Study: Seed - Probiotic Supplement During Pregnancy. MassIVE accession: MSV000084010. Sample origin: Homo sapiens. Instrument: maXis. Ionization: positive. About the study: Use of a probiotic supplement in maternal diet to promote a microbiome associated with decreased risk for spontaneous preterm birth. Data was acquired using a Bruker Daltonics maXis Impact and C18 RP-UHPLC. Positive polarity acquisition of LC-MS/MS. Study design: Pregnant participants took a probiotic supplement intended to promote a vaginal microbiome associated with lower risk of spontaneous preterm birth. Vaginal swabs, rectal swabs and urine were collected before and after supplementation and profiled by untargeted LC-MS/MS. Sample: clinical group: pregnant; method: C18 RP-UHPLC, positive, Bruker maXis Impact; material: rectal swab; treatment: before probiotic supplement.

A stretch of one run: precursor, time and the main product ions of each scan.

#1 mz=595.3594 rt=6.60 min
• 89.060 | 0.009
• 102.067 | 0.005
• 121.065 | 0.009
• 133.086 | 0.012
• 177.113 | 0.006
• 247.207 | 0.009
• 592.350 | 0.020
• 592.852 | 0.013
• 593.355 | 0.010
• 595.358 | 1.000

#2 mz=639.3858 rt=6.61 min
• 89.060 | 0.009
• 121.065 | 0.007
• 133.087 | 0.020
• 177.113 | 0.008
• 247.207 | 0.007
• 365.136 | 0.008
• 636.376 | 0.017
• 636.876 | 0.012
• 637.384 | 0.007
• 639.385 | 1.000

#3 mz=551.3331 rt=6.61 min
• 89.060 | 0.013
• 121.065 | 0.015
• 133.086 | 0.015
• 177.112 | 0.007
• 247.208 | 0.010
• 291.233 | 0.005
• 508.277 | 0.008
• 548.324 | 0.023
• 548.825 | 0.016
• 549.328 | 0.009
• 551.331 | 1.000

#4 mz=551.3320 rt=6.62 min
• 89.060 | 0.012
• 121.065 | 0.012
• 133.086 | 0.018
• 177.112 | 0.007
• 247.207 | 0.008
• 287.150 | 0.005
• 331.172 | 0.005
• 508.277 | 0.006
• 548.323 | 0.026
• 548.826 | 0.019
• 549.327 | 0.010
• 551.331 | 1.000

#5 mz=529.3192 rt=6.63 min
• 89.060 | 0.011
• 121.066 | 0.020
• 133.087 | 0.020
• 165.091 | 0.008
• 177.112 | 0.007
• 247.207 | 0.010
• 341.305 | 0.005
• 486.260 | 0.007
• 526.309 | 0.031
• 526.812 | 0.019
• 527.315 | 0.010
• 529.318 | 1.000

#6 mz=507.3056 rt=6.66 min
• 89.060 | 0.021
• 121.063 | 0.017
• 133.087 | 0.030
• 147.081 | 0.008
• 155.068 | 0.013
• 199.093 | 0.010
• 211.092 | 0.009
• 233.076 | 0.011
• 243.120 | 0.007
• 247.206 | 0.009
• 271.151 | 0.007
• 375.202 | 0.009
• 407.200 | 0.007
• 444.236 | 0.011
• 504.295 | 0.062
• 504.797 | 0.026
• 505.305 | 0.022
• 507.305 | 1.000

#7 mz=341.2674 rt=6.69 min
• 105.033 | 0.109
• 106.036 | 0.006
• 123.118 | 0.006
• 163.076 | 0.083
• 264.268 | 0.047
• 265.276 | 0.005
• 321.213 | 0.008
• 339.215 | 0.010
• 341.267 | 1.000

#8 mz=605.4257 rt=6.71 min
• 307.226 | 0.007
• 319.226 | 0.008
• 602.358 | 0.009
• 602.862 | 0.008
• 605.426 | 1.000

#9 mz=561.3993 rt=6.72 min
• 561.400 | 1.000

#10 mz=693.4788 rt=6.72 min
• 121.065 | 0.011
• 184.074 | 0.015
• 337.105 | 0.021
• 341.270 | 0.020
• 379.154 | 0.061
• 380.158 | 0.013
• 690.419 | 0.525
• 690.920 | 0.419
• 691.421 | 0.207
• 691.922 | 0.066
• 693.479 | 1.000

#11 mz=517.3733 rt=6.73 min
• 516.328 | 0.009
• 517.373 | 1.000

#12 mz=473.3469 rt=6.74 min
• 427.322 | 0.006
• 473.347 | 1.000

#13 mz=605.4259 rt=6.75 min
• 133.086 | 0.010
• 602.211 | 0.092
• 602.366 | 0.101
• 602.867 | 0.073
• 603.212 | 0.035
• 603.370 | 0.038
• 603.870 | 0.013
• 605.426 | 1.000

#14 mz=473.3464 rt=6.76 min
• 427.322 | 0.005
• 473.347 | 1.000

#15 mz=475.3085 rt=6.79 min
• 473.347 | 1.000
• 475.308 | 0.521

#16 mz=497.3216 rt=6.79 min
• 89.060 | 0.015
• 133.085 | 0.013
• 379.162 | 0.007
• 397.174 | 0.007
• 415.184 | 0.006
• 433.196 | 0.006
• 494.310 | 0.027
• 494.815 | 0.015
• 495.314 | 0.015
• 497.321 | 1.000

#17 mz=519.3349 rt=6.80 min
• 516.325 | 0.022
• 516.828 | 0.022
• 517.373 | 0.635
• 519.335 | 1.000

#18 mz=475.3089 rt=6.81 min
• 89.060 | 0.017
• 133.086 | 0.019
• 472.299 | 0.038
• 472.802 | 0.032
• 473.347 | 0.858
• 475.308 | 1.000

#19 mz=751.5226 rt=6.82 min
• 751.522 | 1.000

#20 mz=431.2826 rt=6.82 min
• 89.060 | 0.021
• 133.086 | 0.023
• 428.274 | 0.062
• 428.776 | 0.052
• 429.320 | 1.000
• 431.281 | 0.496

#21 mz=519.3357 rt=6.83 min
• 89.060 | 0.010
• 133.086 | 0.007
• 395.134 | 0.005
• 413.147 | 0.011
• 516.326 | 0.023
• 516.831 | 0.017
• 517.375 | 0.202
• 519.334 | 1.000

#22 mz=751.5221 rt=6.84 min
• 751.522 | 1.000

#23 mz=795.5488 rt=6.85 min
• 795.548 | 1.000

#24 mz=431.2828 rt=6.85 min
• 71.088 | 0.011
• 80.053 | 0.010
• 85.101 | 0.012
• 89.059 | 0.068
• 102.068 | 0.020
• 133.086 | 0.035
• 145.100 | 0.016
• 177.114 | 0.022
• 189.043 | 0.021
• 233.070 | 0.033
• 277.095 | 0.015
• 406.264 | 0.019
• 406.756 | 0.014
• 428.273 | 0.108
• 428.775 | 0.151
• 429.320 | 0.484
• 431.281 | 1.000

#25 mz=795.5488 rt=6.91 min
• 795.549 | 1.000

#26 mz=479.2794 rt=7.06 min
• 89.059 | 0.043
• 109.004 | 0.029
• 137.000 | 0.466
• 147.023 | 0.046
• 173.002 | 0.082
• 175.018 | 0.028
• 191.012 | 0.166
• 193.064 | 0.041
• 200.996 | 0.123
• 219.007 | 1.000
• 220.011 | 0.079
• 237.018 | 0.071
• 247.073 | 0.032
• 275.069 | 0.042
• 293.079 | 0.066
• 349.142 | 0.049
• 359.187 | 0.071
• 477.319 | 0.244

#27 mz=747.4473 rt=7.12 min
• 259.036 | 0.029
• 315.098 | 0.050
• 371.161 | 0.020
• 389.172 | 0.122
• 390.175 | 0.025
• 445.235 | 1.000
• 446.239 | 0.357
• 447.242 | 0.062
• 677.482 | 0.023

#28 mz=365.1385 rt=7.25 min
• 142.940 | 0.212
• 243.103 | 0.120
• 365.138 | 1.000

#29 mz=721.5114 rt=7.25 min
• 365.137 | 0.006
• 367.190 | 0.012
• 718.483 | 0.011
• 719.451 | 0.013
• 721.512 | 1.000

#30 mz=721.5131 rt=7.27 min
• 337.107 | 0.013
• 367.196 | 0.006
• 407.191 | 0.015
• 718.420 | 0.006
• 719.449 | 0.014
• 721.512 | 1.000
